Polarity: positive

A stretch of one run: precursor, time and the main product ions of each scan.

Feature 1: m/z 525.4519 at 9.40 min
125.0841 9
133.0888 9
190.9023 100
208.9113 12
472.0667 9
522.4872 10
522.5936 14
523.4229 16
523.6012 12
525.4512 96

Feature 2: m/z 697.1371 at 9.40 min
175.1459 13
190.9022 39
283.2563 13
315.8772 14
347.2099 14
358.8067 14
380.2501 19
397.7621 12
438.7979 15
697.1365 100

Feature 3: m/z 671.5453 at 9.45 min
398.1851 7
445.2733 7
509.3450 8
583.8978 12
624.7985 8
667.7987 7
667.9686 10
669.4839 8
669.9835 14
671.5464 100

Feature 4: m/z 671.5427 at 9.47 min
99.0784 7
162.9942 9
180.1007 7
532.0245 7
664.2120 7
667.4447 7
668.1225 27
668.4595 11
669.4741 9
671.5369 100

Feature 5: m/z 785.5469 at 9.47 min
115.0742 23
157.0908 11
175.1377 12
336.2171 9
396.2658 10
453.8026 9
726.1900 11
769.4859 9
783.5657 9
785.5491 100

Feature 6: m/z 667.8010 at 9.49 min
267.1788 64
283.2553 71
409.2646 80
447.3040 80
612.5187 62
617.1530 62
661.8809 60
665.4965 76
665.5897 67
665.8049 100

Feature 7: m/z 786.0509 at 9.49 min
87.0524 8
214.1533 8
272.1977 8
318.9509 9
343.2132 9
556.4734 8
730.4906 8
781.7919 10
783.5645 12
786.0533 100

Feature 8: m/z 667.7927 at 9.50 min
81.0315 38
177.1195 26
331.2112 32
380.2491 26
497.3908 28
608.3947 31
623.6719 29
665.5671 48
665.9797 26
667.7939 100

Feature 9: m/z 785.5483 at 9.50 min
124.0853 8
283.2626 10
496.3345 10
621.4532 9
704.4938 12
781.5330 10
782.0266 10
783.5379 9
783.5888 11
785.5502 100

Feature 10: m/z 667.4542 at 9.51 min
166.1291 17
208.1341 14
233.1747 12
383.2063 10
484.0353 11
487.3316 9
525.3992 9
661.9646 9
665.5401 9
667.4515 100

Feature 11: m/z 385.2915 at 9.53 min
113.0954 7
173.0700 8
209.0780 12
217.0987 9
238.1108 9
338.3487 10
353.6578 8
383.2811 23
383.3741 8
385.2920 100

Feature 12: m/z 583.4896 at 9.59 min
117.0669 5
138.0607 5
190.9204 6
238.1053 5
335.1910 5
417.7789 6
548.0459 6
581.4052 9
581.4764 18
583.4938 100

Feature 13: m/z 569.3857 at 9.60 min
121.0591 8
123.0381 10
180.0333 9
301.1208 9
310.3072 13
370.3389 9
384.1946 9
566.4221 9
567.4344 12
569.3802 100

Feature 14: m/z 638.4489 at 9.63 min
80.9478 11
97.1015 7
240.9889 10
379.2388 7
436.0825 9
529.1459 9
536.1033 7
590.0732 10
601.9550 7
638.4505 100

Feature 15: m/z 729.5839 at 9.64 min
108.0823 7
175.1365 7
235.1678 7
395.2505 6
685.4424 6
726.5190 6
727.5198 9
727.5771 11
728.0300 8
729.5876 100

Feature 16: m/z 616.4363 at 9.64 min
245.9385 52
285.9493 46
331.9531 69
351.9511 39
393.9686 59
413.9719 41
475.9950 68
540.0012 92
558.0129 73
616.4331 100

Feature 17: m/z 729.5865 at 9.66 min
175.1324 7
177.1194 6
347.1797 7
390.9022 7
504.8283 7
545.3631 6
649.2715 8
685.4484 7
726.7854 7
729.5884 100

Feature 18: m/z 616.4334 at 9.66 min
212.9156 41
245.9350 66
246.9245 39
331.9527 100
393.9698 42
475.9984 51
477.9873 37
540.0004 76
558.0071 55
616.4379 43

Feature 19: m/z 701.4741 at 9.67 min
123.0399 9
195.1478 9
267.1979 11
299.1768 9
313.2068 10
324.8671 10
697.4174 9
699.5716 18
699.8203 10
701.4774 100

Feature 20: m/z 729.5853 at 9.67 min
101.0965 4
217.1068 5
337.2511 5
429.2832 9
635.0169 4
687.4475 4
691.9310 5
726.5952 4
727.5035 6
729.5848 100

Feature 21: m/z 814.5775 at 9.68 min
146.0204 62
254.9199 100
286.8591 68
326.8734 68
360.2418 87
569.4495 60
679.4734 70
718.9059 60
811.0518 94
812.0814 79

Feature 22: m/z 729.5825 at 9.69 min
305.8763 4
378.9709 4
465.3142 4
496.3264 3
528.2873 3
574.5236 4
575.8635 3
617.4175 4
685.4528 4
729.5842 100

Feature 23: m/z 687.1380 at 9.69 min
108.0874 12
229.8144 10
356.9196 12
621.4702 15
624.5690 15
679.8108 11
685.4374 18
685.5002 13
685.5643 100
687.1363 61

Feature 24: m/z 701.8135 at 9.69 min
117.0894 17
244.1624 11
447.9695 11
691.8654 12
692.1981 13
699.3428 11
699.4422 11
699.8390 11
699.9613 19
701.8078 100

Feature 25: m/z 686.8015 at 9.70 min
218.0871 18
226.1694 17
235.1903 15
360.7575 17
447.3061 27
527.6788 15
545.3794 19
683.9651 23
685.1418 24
686.7961 100

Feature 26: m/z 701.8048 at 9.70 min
137.1035 10
227.8116 13
237.1432 11
273.2078 12
660.9854 13
691.4514 15
698.9606 12
699.0253 11
699.5754 12
701.8056 100

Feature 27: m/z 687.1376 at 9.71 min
117.0930 11
175.1349 13
233.1702 8
264.1763 8
286.8621 8
292.8626 11
684.5477 9
685.4283 33
685.5586 100
687.1404 88

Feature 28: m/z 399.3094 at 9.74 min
115.9650 4
217.0831 4
367.9984 4
376.9974 3
378.0012 18
379.0057 4
387.0084 3
397.2882 7
397.3320 5
399.3086 100

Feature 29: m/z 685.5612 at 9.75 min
135.1040 8
137.1321 8
186.1270 9
196.1526 9
215.1476 8
310.2474 8
597.7692 14
643.0378 10
683.8668 8
685.5603 100

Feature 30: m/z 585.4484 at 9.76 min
109.1078 6
187.0500 7
190.9053 7
195.9505 6
231.0030 7
253.1061 8
286.0167 9
474.9905 9
583.4929 72
585.4500 100

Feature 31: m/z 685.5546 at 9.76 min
235.1398 10
289.0027 7
289.1507 7
351.7308 8
368.1824 8
490.9871 8
564.4017 7
679.4764 12
681.4460 7
685.5609 100

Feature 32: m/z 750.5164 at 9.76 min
224.1752 13
416.7895 12
561.3517 14
575.4675 12
583.9215 12
627.4124 12
747.0615 12
747.1571 13
747.5144 17
750.5088 100

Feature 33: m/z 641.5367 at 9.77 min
204.0379 5
235.1288 6
473.0189 5
509.2679 7
638.4155 6
638.5897 11
639.2970 6
639.5274 17
639.9590 5
641.5338 100

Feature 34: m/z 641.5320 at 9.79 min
164.1084 4
296.2994 4
520.3548 4
525.3395 3
638.1707 10
638.4434 13
639.4596 6
639.5356 10
639.9585 4
641.5341 100

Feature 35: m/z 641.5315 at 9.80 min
203.0662 2
307.2050 1
345.1706 1
425.9552 1
638.1644 2
639.3065 2
639.4213 3
639.5211 6
639.9370 2
641.5329 100

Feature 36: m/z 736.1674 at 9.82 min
83.0816 36
117.0859 38
181.1018 32
244.1673 52
366.8515 36
686.1255 33
691.9760 38
734.0062 57
734.5035 45
736.1711 100

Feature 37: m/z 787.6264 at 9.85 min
193.0900 16
217.1054 17
621.3283 16
746.1152 20
758.9742 23
784.2091 31
784.5347 25
785.1934 26
785.5420 38
787.6229 100

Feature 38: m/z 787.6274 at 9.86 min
253.1608 8
373.2721 9
743.9771 7
759.3871 10
784.1978 11
784.5059 19
784.8616 26
785.0397 15
785.5371 18
787.6251 100

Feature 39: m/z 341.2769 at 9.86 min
101.0720 33
107.9664 33
128.1076 44
168.1744 32
174.1003 48
189.0830 41
270.9846 36
275.0490 37
283.0139 34
339.1765 100

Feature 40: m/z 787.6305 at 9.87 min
306.2076 5
576.9022 5
735.8210 6
784.1938 20
784.5363 25
784.8693 14
785.0391 11
785.5281 16
785.6080 6
787.6298 100

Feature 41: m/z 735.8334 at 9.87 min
153.0650 17
173.0785 32
402.2934 24
467.7856 16
495.8227 16
702.9860 16
724.4825 18
732.9706 16
733.5186 39
735.8307 100

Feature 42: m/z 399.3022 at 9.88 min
113.0625 24
116.0716 24
131.0868 27
208.9687 36
210.9046 26
227.9277 31
237.0994 32
287.1414 30
377.9912 30
397.2885 100

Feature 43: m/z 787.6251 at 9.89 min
124.0824 5
753.0114 5
784.2053 10
784.5286 20
784.8602 11
785.2166 11
785.5164 9
785.5458 9
785.8693 5
787.6249 100

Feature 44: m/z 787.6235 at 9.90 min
376.2730 5
489.3171 5
741.4392 5
780.1875 5
784.2010 10
784.4614 5
784.5302 36
784.8678 11
785.0447 12
787.6319 100

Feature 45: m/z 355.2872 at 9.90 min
191.0242 3
215.0312 3
223.0977 3
257.1543 3
296.0423 2
353.1873 3
353.2668 2
353.3526 4
355.2835 100

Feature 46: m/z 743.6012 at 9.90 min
136.1131 10
293.1902 9
293.8715 10
322.2086 9
586.7724 10
686.8188 12
687.8140 10
740.5102 11
741.8344 11
743.6027 100

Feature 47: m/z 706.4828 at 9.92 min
108.0860 14
157.1171 16
342.2305 14
510.3469 18
563.3803 22
702.9925 16
703.4221 15
704.1469 20
704.8370 14
706.4902 100

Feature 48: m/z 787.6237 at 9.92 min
148.9812 5
262.2626 5
736.5215 5
784.2026 24
784.5375 38
784.6124 6
784.8658 22
785.5658 6
786.0745 6
787.6251 100

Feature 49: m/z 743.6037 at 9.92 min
345.9962 11
369.9180 12
372.0116 10
435.2929 9
627.5651 10
684.1620 11
687.8068 16
740.4948 19
741.0173 13
743.5975 100

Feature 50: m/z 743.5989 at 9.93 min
99.0798 7
186.1188 6
190.8988 6
239.0982 7
687.1329 7
721.4838 6
741.0118 15
741.4510 8
741.5018 9
743.6059 100

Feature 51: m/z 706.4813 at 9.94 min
163.0760 7
217.1095 9
267.1838 9
306.2038 8
325.2266 8
401.9465 7
535.3110 7
703.3831 11
704.5980 7
706.4840 100

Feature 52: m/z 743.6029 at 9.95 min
132.9869 9
247.8289 7
380.2709 7
424.0318 6
583.3982 8
739.7351 7
740.5208 20
740.7373 7
741.0117 11
743.6021 100

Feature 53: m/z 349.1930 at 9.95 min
115.9638 100
213.0970 70
229.0954 42
274.9799 42
277.1131 49
347.0490 63
347.1711 44
347.3213 53

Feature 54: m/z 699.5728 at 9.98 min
115.0809 9
175.1241 9
326.2184 7
380.2473 12
485.4023 8
677.4506 8
696.4837 9
696.5846 8
697.5518 18
699.5750 100

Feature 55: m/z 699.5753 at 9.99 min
247.8286 13
255.1566 7
331.2039 6
342.2270 8
467.3121 6
495.8017 6
696.8046 15
696.9918 9
697.5602 13
699.5762 100

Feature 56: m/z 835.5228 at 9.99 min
173.0787 100
175.0817 15
228.9189 10
295.1987 11
493.3388 11
502.9944 12
784.5228 14
832.8969 12
833.5540 11
833.8958 12

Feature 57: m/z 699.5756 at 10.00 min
429.2861 3
438.2878 5
503.3018 3
696.4776 4
696.5110 3
696.9882 7
697.4822 3
697.5601 12
697.9999 3
699.5726 100

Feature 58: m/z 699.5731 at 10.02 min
166.1278 2
197.0790 2
351.2311 1
380.7604 1
696.1424 4
696.4940 4
696.8158 2
697.4855 3
697.5537 4
699.5750 100

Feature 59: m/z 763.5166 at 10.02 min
101.0693 100
175.1327 12
612.4196 9
641.4536 12
706.1494 12
706.4943 10
707.1548 12
760.8230 9
761.2500 9
763.5100 10

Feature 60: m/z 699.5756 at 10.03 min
117.0909 1
190.9014 1
380.2392 1
696.4966 2
696.7875 1
696.9990 1
697.4965 2
697.5569 2
697.7991 1
699.5747 100

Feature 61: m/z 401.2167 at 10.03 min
203.0450 4
345.6868 4
352.6766 20
353.1824 8
353.6787 10
357.9945 4
378.0046 4
389.7144 6
399.2264 4
399.3065 100

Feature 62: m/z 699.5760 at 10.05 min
81.0315 1
267.1769 1
305.8745 1
467.3099 1
554.8728 1
564.3750 1
696.4816 2
696.9953 2
697.4928 2
699.5740 100

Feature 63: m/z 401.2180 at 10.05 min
115.9612 6
117.9607 8
190.9003 5
192.0215 4
352.6777 30
353.1772 6
358.9914 4
373.1911 5
389.7104 9
399.3096 100

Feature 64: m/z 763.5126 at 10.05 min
101.0707 100
102.0714 11
305.8708 13
336.7232 9
344.9063 10
495.3409 11
706.4845 24
743.4731 12
760.0104 10
761.0355 10

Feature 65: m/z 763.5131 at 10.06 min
99.0786 6
101.0712 100
248.1639 6
264.1691 6
322.2169 9
551.6928 6
706.4841 17
749.9409 6
757.5252 6
761.5164 6

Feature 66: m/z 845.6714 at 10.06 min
355.1599 8
451.0960 8
589.3703 9
692.7877 8
765.5239 8
807.5559 8
822.2672 10
842.2330 11
842.8162 16
845.6730 100

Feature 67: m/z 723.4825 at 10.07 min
439.2067 5
551.3295 8
607.3925 4
663.4552 11
685.4368 100
686.4435 31
687.4445 4
720.8256 7
721.1609 6
721.4960 5

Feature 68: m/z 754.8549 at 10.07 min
278.9437 14
580.9229 14
682.1228 12
685.4402 34
739.7559 13
751.5245 23
752.3117 12
753.0268 17
753.2668 100
754.8489 43

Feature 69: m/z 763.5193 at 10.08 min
101.0710 100
293.1941 12
309.1208 13
453.9593 12
495.2630 12
554.3728 11
737.4971 12
760.5474 12
760.7819 12
761.7756 12

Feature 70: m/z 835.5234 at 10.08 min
173.0775 100
174.0838 4
386.9297 4
557.4015 4
823.0348 5
832.8971 11
833.1025 4
833.2297 12
833.5720 7
833.9070 5

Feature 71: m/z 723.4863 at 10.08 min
495.2675 5
551.3303 7
607.3895 9
663.4569 11
664.4523 5
685.4360 100
686.4363 33
687.4388 6
720.8236 8
721.1570 8

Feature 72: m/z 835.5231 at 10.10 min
173.0788 100
174.0797 12
289.1497 7
685.4509 12
776.2408 8
777.9005 10
832.8959 16
833.2274 23
833.5685 22
833.9074 8

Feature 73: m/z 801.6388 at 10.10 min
203.0518 10
295.1130 10
317.9333 10
691.7530 9
750.1550 11
782.5540 10
795.4855 11
799.0181 10
799.6281 15
801.6426 100

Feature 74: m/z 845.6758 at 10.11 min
244.1694 6
674.4550 6
727.9067 5
789.7417 5
841.4243 5
841.5869 6
841.9268 11
843.5956 8
843.6507 6
845.6739 100

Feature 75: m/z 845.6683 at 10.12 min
190.1005 9
239.1447 7
336.7997 7
801.2935 8
841.9160 7
842.2554 8
842.5887 13
843.5596 8
843.6882 11
845.6711 100

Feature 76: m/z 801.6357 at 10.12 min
210.0648 42
331.1258 35
616.9335 43
674.9814 37
762.3436 41
792.5742 41
793.9042 37
798.0408 37
799.6279 100
799.7874 43

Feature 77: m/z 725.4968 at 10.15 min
176.9926 7
257.0031 7
369.2644 7
391.2116 6
685.4382 100
686.4367 29
686.4903 8
687.4556 7
723.4851 9
725.4939 32

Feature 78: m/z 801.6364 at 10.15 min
136.0872 6
161.1183 7
185.0412 6
551.6906 6
561.4221 8
714.5054 6
751.0270 6
799.0838 8
799.1911 10
801.6459 100

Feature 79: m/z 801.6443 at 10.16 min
174.0733 7
254.7999 6
468.7994 5
635.4489 5
720.4742 7
791.2128 9
797.5839 8
799.3970 6
799.7987 5
801.6411 100

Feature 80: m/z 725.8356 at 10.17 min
325.2170 8
664.4558 11
685.4380 100
686.4368 47
687.4381 11
687.6661 8
723.4747 8
723.5601 9
723.9980 9
725.8290 74

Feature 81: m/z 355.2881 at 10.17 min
116.0783 33
137.0546 41
155.0733 45
175.0233 47
190.9022 36
339.2259 30
350.9544 38
353.2173 30
353.2834 75
353.3532 100

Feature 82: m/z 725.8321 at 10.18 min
137.1030 10
166.1221 10
260.9503 10
450.8866 9
685.4342 100
686.4423 45
722.5129 14
722.6379 17
723.5122 13
725.8299 82

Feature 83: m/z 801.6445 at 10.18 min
331.2096 9
630.9927 5
745.5353 5
753.5197 5
797.5555 6
798.3633 6
798.5198 5
799.5352 5
799.6854 9
801.6417 100

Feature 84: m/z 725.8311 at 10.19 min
83.0869 7
380.7438 8
648.3797 8
663.4482 7
685.4376 56
686.4323 28
687.4251 7
722.4849 7
723.5250 9
725.8289 100

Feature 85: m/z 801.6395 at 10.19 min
202.9766 61
208.2084 67
237.1101 61
383.2093 63
571.0421 63
583.9016 61
716.1464 72
756.5055 72
798.2453 100
798.4831 61

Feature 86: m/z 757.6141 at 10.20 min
108.0842 10
753.7626 16
754.0078 13
754.8423 24
755.1709 22
755.3757 8
755.5123 16
755.5994 17
755.8552 16
757.6113 100

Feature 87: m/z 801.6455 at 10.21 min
118.0256 4
224.1721 4
292.2940 4
650.8898 4
755.1887 4
757.6914 4
770.3683 5
797.5894 4
798.9664 4
801.6389 100

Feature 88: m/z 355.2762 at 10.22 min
103.0757 30
123.0572 25
133.0888 27
187.9147 21
272.9786 21
290.8555 21
293.1321 24
304.9835 26
353.1394 24
353.3565 100

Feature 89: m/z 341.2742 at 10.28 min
136.0041 83
173.0727 63
188.9935 80
197.0711 70
205.0487 73
244.1442 100
281.1004 70
281.1423 97
282.9951 87
300.9689 100

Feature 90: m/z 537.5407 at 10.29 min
195.1073 11
276.7913 11
281.2889 15
282.2776 100
283.2841 68
286.1408 10
299.3083 27
489.3042 16
535.2880 20
537.5349 90

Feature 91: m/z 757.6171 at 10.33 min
753.5300 1
753.7652 1
754.0352 1
757.6172 100

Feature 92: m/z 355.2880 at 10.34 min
115.9648 35
132.9825 33
180.0755 38
184.9776 48
217.0173 33
223.0916 35
264.9616 46
340.3918 44
353.2221 100
353.3670 56

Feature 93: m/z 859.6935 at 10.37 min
235.1619 10
278.9399 9
300.2003 9
374.2441 9
391.2883 8
455.0401 8
659.4929 8
774.5298 10
856.5797 9
859.6862 100

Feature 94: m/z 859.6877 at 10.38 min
291.1388 5
532.3585 5
570.7050 5
641.4090 5
682.7656 5
807.8703 5
856.2796 8
856.6019 13
856.9155 8
859.6842 100

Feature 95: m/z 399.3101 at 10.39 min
115.9638 12
117.9572 6
184.8852 4
315.9968 4
339.2376 4
368.0020 10
378.0011 17
387.0092 6
397.3021 6
399.3081 100

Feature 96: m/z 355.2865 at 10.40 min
82.9500 5
115.9585 4
116.9697 6
137.0547 5
175.1326 4
252.1291 4
272.1025 5
340.8269 8
353.3548 6
355.2827 100

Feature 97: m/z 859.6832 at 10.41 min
181.9542 6
195.1477 7
217.1082 7
233.1701 6
571.8970 8
842.2424 7
856.4570 6
856.5768 10
858.0598 6
859.6874 100

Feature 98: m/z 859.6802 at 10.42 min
229.0154 5
503.3198 5
692.9903 5
774.5350 6
847.8339 6
855.5602 5
855.9753 6
857.0939 7
857.2502 13
859.6833 100

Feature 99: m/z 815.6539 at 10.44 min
582.3974 9
625.9298 8
657.3290 8
675.9126 8
796.0521 12
812.3557 8
813.0686 10
813.1963 9
813.6465 24
815.6586 100

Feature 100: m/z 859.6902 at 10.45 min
225.1161 5
272.1825 5
809.5577 6
841.8005 5
855.5759 5
857.0198 5
857.5687 7
858.0034 6
858.1237 5
859.6904 100
